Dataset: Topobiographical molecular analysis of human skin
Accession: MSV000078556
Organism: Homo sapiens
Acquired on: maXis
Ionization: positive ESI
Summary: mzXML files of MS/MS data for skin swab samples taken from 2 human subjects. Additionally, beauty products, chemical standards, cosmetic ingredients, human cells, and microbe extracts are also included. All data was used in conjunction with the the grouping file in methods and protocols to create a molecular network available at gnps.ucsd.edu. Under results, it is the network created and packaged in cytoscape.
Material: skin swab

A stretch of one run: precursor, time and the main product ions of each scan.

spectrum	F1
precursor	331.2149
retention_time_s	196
329.2372  9% / 329.1948  25%
320.6714  14% / 316.1623  13%
313.1646  12% / 288.1111  13%
270.1061  14% / 262.0533  14%
258.9855  12% / 247.0838  14%
229.0786  12% / 228.1167  12%
204.0731  13% / 198.0909  14%
195.1026  13% / 170.0312  10%
150.0633  22% / 149.0604  100%
143.1082  12% / 137.0634  16%
119.0621  16% / 105.0301  25%

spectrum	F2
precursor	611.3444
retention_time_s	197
609.4208  12% / 609.3505  100%
608.8423  93% / 608.6799  11%
608.3204  39% / 607.8612  12%
601.3306  23% / 600.8400  40%
600.3298  62% / 596.2363  16%
563.1863  12% / 507.2725  12%
493.2543  12% / 437.2338  11%
432.7077  13% / 367.2322  11%
365.1298  22% / 305.1526  11%
303.0860  34% / 292.1387  12%
279.2123  13% / 267.1617  13%
239.1501  13% / 233.0831  11%
221.1473  11% / 206.1175  16%
201.1245  11% / 161.0573  11%

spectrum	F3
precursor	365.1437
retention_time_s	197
363.1911  31% / 363.1366  44%
354.7521  35% / 349.1822  56%
332.2233  37% / 326.2260  35%
320.1874  43% / 309.1666  100%
301.0993  43% / 297.0696  37%
286.0541  35% / 283.0492  44%
267.1663  44% / 254.0944  37%
251.1305  43% / 243.1049  57%
215.0608  35% / 195.0985  74%
194.1152  48% / 180.0773  35%
105.0342  37% / 103.0509  37%
97.0655  46%

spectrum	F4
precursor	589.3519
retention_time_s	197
587.3328  78% / 586.8347  97%
578.8311  41% / 545.8087  40%
538.6052  50% / 523.8095  41%
479.6742  38% / 465.2625  55%
448.2628  38% / 365.1411  100%
340.1260  38% / 337.1014  45%
333.9577  38% / 327.2029  40%
327.0758  41% / 287.1446  38%
283.0826  43% / 282.1473  74%
281.1619  38% / 277.1043  91%
239.1471  45% / 235.1364  40%
221.1418  38% / 177.1113  76%
145.0866  41% / 135.0921  48%
133.0844  69% / 121.0641  52%

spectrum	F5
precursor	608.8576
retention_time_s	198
606.8726  100% / 606.3647  90%
605.9899  15% / 601.3386  22%
600.8381  78% / 600.3336  64%
598.8583  34% / 598.3531  28%
598.3089  19% / 597.8544  72%
590.3510  18% / 589.3455  29%
481.2699  30% / 437.2330  19%
426.2514  17% / 393.2050  23%
368.0709  16% / 365.1372  25%
349.1817  22% / 337.1032  30%
313.0889  32% / 303.0852  20%
302.1213  14% / 267.1603  14%
265.1456  18% / 243.1203  19%
177.1131  20% / 157.0880  15%

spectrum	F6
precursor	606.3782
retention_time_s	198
603.8091  27% / 601.3375  46%
600.8438  86% / 600.3325  81%
598.3521  100% / 597.8541  61%
589.2709  32% / 575.8398  30%
536.5770  31% / 477.2388  27%
468.7812  25% / 447.3288  28%
393.2116  30% / 385.9584  24%
365.1341  37% / 363.2844  28%
359.1129  38% / 349.1774  25%
345.1467  24% / 337.1064  37%
305.1613  34% / 265.1596  26%
239.1010  24% / 221.1059  26%
181.1220  24% / 133.0855  46%
131.0739  25% / 111.0430  45%

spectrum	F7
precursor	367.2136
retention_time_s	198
365.2195  9% / 365.1870  5%
365.1343  100% / 351.1974  10%
333.1661  8% / 327.1585  9%
324.0267  8% / 310.1707  12%
309.1671  16% / 285.1671  8%
252.1257  6% / 251.1211  40%
203.0945  11% / 195.0915  7%
159.0251  8% / 131.0853  9%

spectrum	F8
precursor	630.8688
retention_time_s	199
628.8815  69% / 628.3848  91%
625.8789  12% / 623.8483  18%
623.3469  45% / 622.8474  80%
622.3489  100% / 620.8744  26%
620.3726  20% / 619.8747  56%
619.6226  12% / 611.8683  16%
547.2740  19% / 516.1704  12%
469.1730  12% / 437.2257  17%
393.2142  12% / 376.2169  17%
365.1320  12% / 337.1029  14%
305.1563  17% / 289.1357  15%
269.1392  12% / 209.0840  11%
195.1266  18% / 177.1192  12%
147.0454  14% / 133.0854  26%

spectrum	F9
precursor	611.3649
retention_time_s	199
609.8579  40% / 609.3560  41%
609.3159  54% / 609.1635  34%
608.8508  57% / 602.3248  27%
600.8440  36% / 589.8300  33%
589.7826  29% / 567.3269  27%
552.1625  28% / 525.2954  42%
492.7774  27% / 316.6822  28%
309.0973  58% / 307.1679  28%
303.0481  31% / 261.1304  28%
244.1599  27% / 173.0819  29%
147.0437  100% / 133.0862  66%
133.0571  26% / 131.0694  27%
129.1102  27% / 111.0440  28%
109.0636  29% / 99.0440  27%

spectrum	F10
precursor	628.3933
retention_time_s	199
628.3859  100% / 623.3746  8%
623.3349  11% / 622.8508  21%
622.3456  56% / 620.3656  11%
619.8739  39% / 609.2950  10%
555.2876  8% / 547.2726  9%
508.1257  8% / 506.1513  8%
487.8425  8% / 477.2399  8%
433.2142  11% / 395.2352  7%
393.2032  18% / 351.2035  7%
349.1810  9% / 305.1611  9%
268.1519  7% / 247.0951  8%
218.1037  8% / 218.0362  7%
153.0513  7% / 147.0427  12%
139.0795  8% / 133.0858  12%

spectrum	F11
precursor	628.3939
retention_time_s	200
628.3883  100% / 624.8498  13%
623.4044  13% / 622.8389  31%
622.6154  12% / 622.3445  19%
620.8710  18% / 620.3718  24%
619.8726  31% / 611.7838  13%
611.0611  13% / 591.5704  13%
505.1633  13% / 440.1756  16%
437.2348  18% / 431.1293  12%
410.7722  15% / 393.2058  27%
349.1809  12% / 309.0916  12%
307.0797  12% / 243.1266  12%
219.1444  13% / 178.1137  12%
159.0828  12% / 155.0712  12%
133.0852  21% / 107.0487  11%

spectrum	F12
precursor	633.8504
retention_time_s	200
633.8425  100% / 632.3500  15%
632.1767  15% / 631.8605  71%
631.3542  56% / 631.1617  19%
630.8496  88% / 630.3303  19%
623.3557  35% / 622.8499  30%
622.3533  29% / 621.3560  12%
560.7543  17% / 536.3145  13%
445.2497  12% / 437.2424  26%
423.7635  13% / 404.2224  14%
392.2449  13% / 365.1269  13%
339.1221  12% / 338.1928  13%
305.1561  12% / 302.1939  13%
177.1143  16% / 111.0497  13%
99.0480  12% / 95.0449  15%

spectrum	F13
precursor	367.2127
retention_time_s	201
367.2109  12% / 365.1910  27%
365.1361  100% / 364.1678  5%
347.1521  4% / 339.0965  5%
333.1516  5% / 315.1556  5%
309.1666  7% / 293.1420  6%
291.1064  5% / 278.2100  5%
252.1239  6% / 251.1277  8%
243.1007  5% / 239.1255  5%
235.1608  5% / 210.9984  5%
153.0846  5% / 131.0830  5%
109.0678  5%

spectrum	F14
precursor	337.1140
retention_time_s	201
335.1833  100% / 318.1699  20%
291.2016  23% / 266.9681  18%
265.1294  21% / 262.1145  26%
221.0764  22% / 198.0266  24%
195.0360  18% / 183.0509  23%

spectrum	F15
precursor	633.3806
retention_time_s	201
631.8665  57% / 631.3568  100%
631.2525  30% / 631.1617  47%
630.8576  60% / 630.3269  41%
622.8477  31% / 614.3445  31%
589.3436  27% / 557.0414  26%
525.4810  27% / 503.3063  34%
492.7953  26% / 446.2489  27%
434.2560  26% / 399.1064  27%
375.1933  34% / 331.1778  27%
331.0774  26% / 283.1731  36%
243.1318  47% / 218.0774  27%
200.0011  30% / 177.1149  36%
167.0927  32% / 133.0851  40%
131.0740  26% / 127.0784  41%

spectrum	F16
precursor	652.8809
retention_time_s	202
652.8735  100% / 650.9701  12%
650.8970  65% / 650.3943  36%
644.3535  37% / 642.8944  11%
642.3833  20% / 641.8845  17%
623.3352  12% / 569.3209  18%
561.5834  12% / 536.3285  12%
525.2811  12% / 460.2843  12%
456.7721  12% / 438.2341  18%
404.2585  11% / 404.1346  12%
394.2163  11% / 373.1884  12%
349.1909  14% / 345.0978  25%
339.1199  13% / 337.1044  40%
330.0671  15% / 276.1215  11%
239.1474  17% / 111.0444  19%

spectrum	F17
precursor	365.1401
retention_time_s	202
365.1364  100% / 363.1838  6%
345.1717  4% / 332.0386  5%
304.1048  4% / 297.1109  4%
292.1966  4% / 287.2155  4%
269.1198  5% / 260.0714  4%
251.1211  5% / 243.0954  5%
163.1254  5% / 139.0490  5%
130.0834  4% / 113.0189  4%
111.0472  4% / 107.0878  4%
106.0411  5%

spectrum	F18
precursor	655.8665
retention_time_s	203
655.8749  100% / 653.4631  11%
653.3765  40% / 653.3270  17%
652.8676  64% / 652.3249  12%
645.1548  15% / 644.8534  16%
644.3541  20% / 638.0742  13%
630.3337  12% / 624.3730  12%
612.3595  14% / 603.0914  13%
599.3767  12% / 547.5985  14%
514.2866  14% / 481.2711  28%
437.2298  11% / 333.0610  11%
287.1514  12% / 242.0274  12%
221.1399  13% / 217.1096  22%
181.0917  19% / 177.1123  11%
165.0405  12% / 133.0893  26%

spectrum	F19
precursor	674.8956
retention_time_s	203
674.8882  100% / 672.9115  53%
672.4091  66% / 667.8924  9%
666.8771  15% / 666.3793  18%
664.8992  10% / 664.3945  23%
663.8972  24% / 655.3815  10%
637.5114  7% / 625.3318  8%
547.2746  10% / 525.2905  8%
524.0505  7% / 482.2754  8%
481.2470  10% / 437.2361  9%
393.2026  17% / 365.1345  19%
350.1871  8% / 349.1886  11%
337.1055  11% / 326.1739  8%
177.1137  10% / 133.0863  10%
129.0555  8% / 111.0471  7%

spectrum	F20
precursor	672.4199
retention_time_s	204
669.3795  39% / 668.9475  31%
666.8803  47% / 666.3760  80%
664.3887  51% / 663.8958  100%
652.7513  31% / 643.2065  34%
609.2733  31% / 521.1327  32%
481.2681  38% / 437.2347  30%
435.2423  36% / 394.2082  50%
362.0916  30% / 361.1691  30%
349.1850  35% / 343.1208  36%
333.1188  32% / 299.1601  31%
283.1695  31% / 261.1380  54%
197.0959  32% / 168.0938  31%
143.0867  39% / 133.0855  58%
111.0416  45% / 99.0480  32%

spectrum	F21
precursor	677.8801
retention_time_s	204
676.2593  12% / 675.8871  47%
675.3888  75% / 675.0186  11%
674.8834  100% / 674.3517  23%
667.3780  17% / 666.8673  34%
666.3624  25% / 659.1110  13%
573.0950  12% / 503.7655  11%
492.7994  11% / 481.2563  16%
438.2308  17% / 437.2348  32%
366.1414  16% / 365.1352  64%
364.6953  11% / 337.1661  13%
337.1001  27% / 249.1180  11%
243.1217  21% / 143.0701  10%
139.0794  12% / 133.1052  11%
133.0875  17% / 111.0429  10%

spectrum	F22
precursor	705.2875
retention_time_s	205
699.4254  5% / 696.3923  5%
675.3699  8% / 664.5120  6%
552.8306  5% / 537.2816  5%
462.5474  6% / 437.2480  6%
419.2368  5% / 365.1363  13%
344.1021  8% / 343.1036  47%
335.1867  5% / 327.1576  15%
230.0908  5% / 207.0318  5%
199.0585  13% / 189.0874  5%
182.0510  22% / 181.0485  100%
175.0701  5% / 153.0526  6%
143.0677  5% / 140.0502  9%
137.0605  8% / 131.0557  5%
128.0596  6% / 123.0034  5%

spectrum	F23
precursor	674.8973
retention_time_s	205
672.9098  100% / 672.4086  52%
667.3825  26% / 666.3704  38%
665.0503  26% / 664.7581  26%
664.4041  39% / 663.9005  67%
628.6024  27% / 613.1613  32%
569.3153  31% / 557.5197  26%
528.6391  27% / 526.2922  32%
525.2983  32% / 514.3019  32%
437.2423  43% / 365.1352  89%
343.0963  66% / 337.1020  50%
320.1588  41% / 217.1028  32%
195.1239  26% / 181.0486  89%
175.1034  34% / 133.0877  65%
125.0581  27% / 121.0619  32%

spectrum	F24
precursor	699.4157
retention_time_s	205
697.9036  46% / 697.3981  82%
697.3052  11% / 696.8960  100%
696.3737  36% / 695.9224  11%
690.4053  9% / 689.3895  15%
688.3842  30% / 653.3406  11%
565.2795  12% / 547.2758  15%
525.2827  14% / 437.2381  11%
419.2383  9% / 391.2099  9%
381.1962  10% / 267.1272  9%
261.1239  9% / 217.1051  14%
195.0887  10% / 181.0497  14%
177.1174  9% / 174.0929  10%
166.0943  10% / 133.0872  19%
107.0836  9% / 105.0667  9%

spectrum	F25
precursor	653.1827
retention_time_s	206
653.1780  4% / 389.0826  4%
349.0818  8% / 348.0814  22%
347.0767  100% / 338.1172  4%
337.1055  10% / 333.0513  7%
332.0533  20% / 289.0956  5%
271.0805  4% / 262.0469  3%
221.1371  4% / 146.0529  3%
145.0494  11% / 127.0395  12%
99.0441  5%

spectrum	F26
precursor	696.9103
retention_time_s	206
696.9016  100% / 694.9276  64%
694.5259  8% / 694.4257  78%
689.3878  10% / 688.8872  18%
688.3856  20% / 686.9193  22%
686.4157  15% / 685.9009  21%
584.6807  9% / 558.3466  9%
555.1894  9% / 481.2604  13%
463.2535  12% / 437.2344  17%
435.2343  10% / 400.1795  9%
393.2048  13% / 391.0985  9%
337.1021  10% / 221.1385  10%
195.1249  8% / 177.1105  15%
150.1032  8% / 133.0842  12%
131.0831  8% / 109.0305  8%

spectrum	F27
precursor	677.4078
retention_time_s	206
675.9017  36% / 675.1546  91%
674.8773  26% / 674.3666  32%
674.3027  24% / 628.2390  26%
613.1491  29% / 603.8533  23%
558.8259  23% / 508.6638  23%
489.5655  24% / 424.4760  30%
393.2103  38% / 369.0687  23%
366.1348  35% / 365.1359  85%
343.1034  32% / 337.1085  48%
331.1558  63% / 313.0870  53%
299.1568  26% / 287.1548  24%
250.1674  24% / 243.1240  26%
182.0541  33% / 181.0500  100%
148.0447  24% / 111.0409  34%

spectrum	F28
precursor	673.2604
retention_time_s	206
666.3705  8% / 663.8990  9%
564.5980  7% / 480.3843  6%
439.1747  7% / 345.1024  8%
344.1005  8% / 343.1017  20%
332.1519  11% / 331.1527  24%
325.0926  7% / 313.1331  10%
313.0898  11% / 307.1773  7%
297.1642  6% / 294.1744  6%
283.1730  6% / 206.1175  6%
199.0593  11% / 182.0512  17%
181.0489  100% / 177.1125  6%
177.0884  6% / 177.0567  11%
151.0406  11% / 143.0702  6%
133.0870  8% / 125.0626  6%

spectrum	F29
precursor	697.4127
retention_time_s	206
695.4348  23% / 694.9250  43%
694.6769  16% / 694.4186  78%
688.3919  23% / 686.4120  18%
673.8315  15% / 655.8929  14%
653.4020  13% / 526.2949  16%
525.2996  18% / 481.2494  20%
463.2589  23% / 433.2042  13%
392.1111  23% / 391.1033  23%
375.1882  17% / 349.1129  15%
295.0753  15% / 294.6929  16%
281.0592  16% / 244.1196  15%
228.0988  15% / 186.0868  14%
177.1057  14% / 133.0864  100%
111.0451  13% / 101.0605  18%

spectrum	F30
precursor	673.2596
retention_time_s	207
655.3654  5% / 650.5290  5%
511.1736  6% / 370.1720  8%
345.1640  9% / 343.0994  10%
335.8644  6% / 331.1504  11%
327.1600  16% / 315.1085  6%
314.0944  19% / 313.0920  92%
295.0792  14% / 289.1697  5%
265.1652  7% / 193.0255  5%
182.0534  8% / 181.0512  33%
177.0567  10% / 169.0510  14%
152.0414  13% / 151.1011  5%
151.0387  100% / 145.0609  5%
138.0634  5% / 137.0585  15%
121.1386  5% / 121.0248  5%

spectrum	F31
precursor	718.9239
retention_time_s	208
716.9366  100% / 716.4333  87%
711.4859  10% / 710.4048  34%
708.9270  10% / 708.4335  24%
707.9243  31% / 668.3564  10%
653.4730  11% / 630.0739  10%
548.9064  10% / 525.2897  18%
490.9565  10% / 486.0525  11%
393.2051  21% / 382.7273  11%
377.1949  14% / 349.1803  14%
343.1004  19% / 269.1718  11%
269.1458  14% / 188.1073  11%
181.0472  28% / 177.1114  13%
159.1129  10% / 133.0864  33%
121.0882  12% / 99.0480  10%

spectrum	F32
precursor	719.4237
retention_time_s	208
717.4409  47% / 717.0997  18%
716.9363  78% / 716.4349  100%
710.8916  26% / 710.4044  25%
708.9085  29% / 708.4336  51%
699.3949  26% / 620.7020  16%
569.3119  28% / 526.3027  15%
440.1922  15% / 437.2329  19%
415.1963  18% / 409.2464  26%
393.2155  15% / 371.2359  18%
349.2038  17% / 329.1971  17%
291.2525  15% / 272.1155  17%
237.0854  16% / 217.1037  31%
181.0466  33% / 133.0835  46%
113.0580  17% / 89.0619  20%

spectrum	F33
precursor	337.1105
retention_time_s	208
335.1808  100% / 312.0925  57%
309.9957  63% / 279.1625  60%
274.0704  60% / 268.9044  66%
256.1013  77% / 223.1505  54%
201.0991  57% / 195.1220  57%
164.1171  57% / 147.0811  57%
97.1067  57%

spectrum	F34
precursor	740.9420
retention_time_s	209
739.3467  14% / 739.2193  17%
738.9454  76% / 738.7562  10%
738.4475  100% / 732.4222  13%
730.9277  15% / 729.9310  14%
722.4894  10% / 714.7296  10%
696.2257  11% / 695.2322  12%
694.3760  10% / 641.1259  9%
569.3174  11% / 492.3008  11%
437.2341  11% / 350.1914  10%
331.1748  15% / 305.1549  12%
268.1290  10% / 219.1266  9%
192.0681  9% / 177.1163  14%
145.0243  9% / 133.0851  22%
129.0559  9% / 113.0625  13%

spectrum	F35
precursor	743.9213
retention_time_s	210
742.3911  19% / 741.9246  36%
741.4208  62% / 740.9235  100%
740.4539  10% / 740.3882  16%
732.9208  18% / 732.4193  24%
732.3719  11% / 700.9296  10%
569.3056  14% / 568.1340  11%
565.2866  10% / 503.2480  11%
481.2361  10% / 393.1972  19%
393.1234  12% / 331.1803  11%
319.0854  11% / 305.1491  17%
220.1196  10% / 219.1208  11%
217.1039  10% / 201.1075  11%
201.0737  10% / 199.0995  10%
177.1104  16% / 126.0583  10%

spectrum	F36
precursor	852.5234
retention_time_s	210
850.0587  75% / 821.8942  72%
808.0013  100% / 789.5089  78%
736.7989  66% / 677.8164  72%
523.4776  72% / 507.2941  78%
507.1360  63% / 462.2100  72%
433.1174  63% / 424.1649  63%
393.2222  63% / 378.1748  63%
348.0699  63% / 333.1771  63%
305.1597  69% / 299.1156  69%
291.1779  81% / 251.0896  75%
223.0674  84% / 197.1240  66%
174.1035  84% / 161.0271  69%
143.0844  78% / 123.0453  69%
107.0487  69% / 97.0852  69%

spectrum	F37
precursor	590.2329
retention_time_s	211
588.0796  12% / 518.2368  8%
507.1314  8% / 481.0119  8%
397.2299  8% / 366.1374  8%
365.1343  16% / 351.1739  8%
337.1006  7% / 331.0756  8%
319.2037  8% / 304.0111  8%
294.1710  9% / 287.0928  7%
285.1324  28% / 284.1291  100%
281.1692  7% / 254.1388  9%
250.1579  7% / 249.0774  8%
195.0276  8% / 149.0964  8%
144.0802  8% / 137.0630  7%
131.0487  14% / 123.0818  8%
104.0584  8% / 101.1345  7%

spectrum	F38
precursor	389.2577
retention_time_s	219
374.1989  43% / 373.1842  100%
370.0798  44% / 369.1160  35%
366.9959  41% / 357.0474  35%
329.1861  35% / 328.1444  35%
326.6516  46% / 305.0807  48%
299.2082  35% / 293.2065  35%
275.0948  37% / 228.1166  35%
227.1302  44% / 218.1007  39%
192.0102  39% / 185.0801  43%
149.0209  44% / 117.0703  37%

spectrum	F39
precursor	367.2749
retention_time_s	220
365.1902  19% / 365.1367  100%
341.2379  7% / 332.0167  7%
323.1258  7% / 309.2330  7%
301.2269  7% / 282.0833  7%
257.1363  7% / 233.0709  8%
225.1089  8% / 195.0988  10%
175.1295  7% / 169.0256  7%
165.0838  7% / 141.0677  7%
131.9882  7% / 123.0409  7%
117.0921  8% / 107.0610  8%

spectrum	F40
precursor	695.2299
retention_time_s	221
514.6630  4% / 482.5349  4%
393.1038  4% / 392.1020  5%
391.1012  28% / 390.1271  19%
389.1234  100% / 376.2325  4%
373.0857  6% / 358.0705  4%
356.0889  25% / 355.0786  7%
343.0854  5% / 343.0454  6%
332.0838  8% / 331.0823  31%
329.1013  4% / 328.0947  6%
314.0749  4% / 313.0683  14%
298.0821  7% / 285.0815  6%
273.1529  4% / 229.1329  4%
195.0999  4% / 177.1137  4%
145.0506  5% / 133.0869  4%

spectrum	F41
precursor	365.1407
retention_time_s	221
365.1376  100% / 363.1853  5%
351.2112  5% / 345.2233  4%
344.2230  5% / 331.1877  4%
305.1353  4% / 304.0735  4%
303.1985  4% / 303.0378  4%
287.1649  5% / 276.1545  6%
243.1235  4% / 233.0952  4%
211.0668  5% / 207.1034  4%
195.1010  14% / 187.0916  5%
186.1004  4% / 183.1020  4%
182.0516  4% / 181.1273  4%
166.0970  4% / 165.0788  5%
164.0815  4% / 163.0796  4%
155.1093  4% / 130.0721  4%

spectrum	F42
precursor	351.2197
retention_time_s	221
351.2150  100% / 349.1929  9%
331.1949  11% / 276.0587  9%
267.1534  8% / 213.1264  9%
202.0826  9% / 193.0891  7%
177.0487  8% / 174.1245  8%
171.1050  11% / 163.1101  9%
142.0755  9% / 127.0761  9%
95.0837  9%

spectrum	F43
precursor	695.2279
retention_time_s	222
692.7217  5% / 576.2980  5%
507.5434  6% / 471.2683  5%
391.1030  21% / 390.1256  33%
389.1229  100% / 375.0903  6%
374.0969  10% / 360.0760  10%
358.8606  5% / 357.0899  11%
356.0873  11% / 351.2178  6%
349.1723  5% / 341.0626  9%
332.0829  8% / 331.0830  29%
328.0977  11% / 323.0719  5%
313.0656  9% / 312.9466  5%
297.0742  6% / 257.1491  5%
243.1483  5% / 233.1408  5%
163.0618  5% / 133.0855  5%

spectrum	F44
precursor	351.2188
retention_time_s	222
351.2138  100% / 349.1982  16%
349.1649  8% / 349.1340  5%
337.2758  6% / 311.1870  5%
257.0981  5% / 197.0542  5%
158.0913  5% / 156.9734  6%
125.0925  5% / 99.0460  6%
97.9647  5%

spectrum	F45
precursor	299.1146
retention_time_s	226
299.1117  100% / 297.1458  11%
297.0537  18% / 280.1366  6%
279.1352  13% / 271.0808  8%
264.0525  6% / 262.1279  6%
258.2502  7% / 258.1351  6%
257.2464  16% / 237.0914  7%
225.0845  6% / 221.1473  5%
213.0912  7% / 211.0678  7%
202.9828  8% / 199.0771  5%
193.1331  6% / 189.0754  5%
169.9341  6% / 165.0718  14%
161.0119  5% / 157.0506  6%
141.0724  10% / 127.1164  6%
105.0708  6% / 103.0751  6%

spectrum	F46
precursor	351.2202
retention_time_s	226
349.2279  32% / 349.1954  100%
334.2301  32% / 333.2003  27%
297.2615  32% / 291.1540  34%
291.1133  78% / 271.1668  24%
251.0737  32% / 247.1294  32%
215.0520  32% / 198.0937  39%
191.1104  47% / 186.0542  32%
177.1201  34%

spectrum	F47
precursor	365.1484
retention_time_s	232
363.2069  40% / 363.1764  42%
362.3037  48% / 342.2414  48%
332.1400  62% / 320.1448  57%
318.1523  55% / 305.1425  55%
303.2040  100% / 290.2559  48%
281.0725  50% / 265.1440  48%
227.1090  60% / 223.0644  48%
215.1192  68% / 142.1276  50%
128.0281  52% / 123.0850  57%
109.0263  57%

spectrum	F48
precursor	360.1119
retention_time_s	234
358.1115  100% / 357.2228  8%
307.2331  8% / 302.0544  7%
300.0655  16% / 263.1682  7%
224.8615  6% / 197.1575  6%
195.9683  6% / 189.1313  9%
189.0028  8% / 188.0025  14%
177.1202  8% / 174.9860  6%
172.9957  7% / 171.1102  7%
164.0739  13% / 163.0757  35%
160.9792  7% / 159.0502  7%
157.1005  6% / 157.0831  7%
152.0302  7% / 149.0965  8%
137.0160  19% / 135.0736  7%
117.0539  16% / 105.0326  7%

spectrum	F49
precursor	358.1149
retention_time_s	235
321.1665  18% / 316.0820  17%
308.1258  21% / 302.0633  14%
300.0653  36% / 288.1225  20%
282.2170  22% / 271.0311  18%
264.0978  17% / 256.0409  18%
245.0773  18% / 241.1436  19%
227.0461  18% / 213.9864  17%
197.0877  19% / 191.1160  22%
190.0045  17% / 188.9673  20%
172.9905  17% / 170.9750  35%
163.0744  100% / 153.0360  21%
129.0470  20% / 117.0618  24%
113.0696  23% / 105.0342  43%
98.0690  18%

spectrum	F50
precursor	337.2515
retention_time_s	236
335.2253  32% / 335.1795  93%
321.1736  72% / 321.1344  37%
317.0963  37% / 295.1299  33%
295.0172  37% / 280.2454  60%
279.2401  98% / 275.0356  33%
267.1631  45% / 252.2028  32%
251.0895  33% / 234.1819  100%
219.0914  32% / 218.1801  32%
212.2043  35% / 205.1197  32%
193.1193  32% / 167.1057  32%
165.0532  35% / 159.1204  33%
135.0805  32% / 126.0515  28%
91.0504  32%

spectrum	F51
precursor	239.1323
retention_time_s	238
164.0793  14% / 163.0755  100%
106.0379  4% / 105.0339  46%
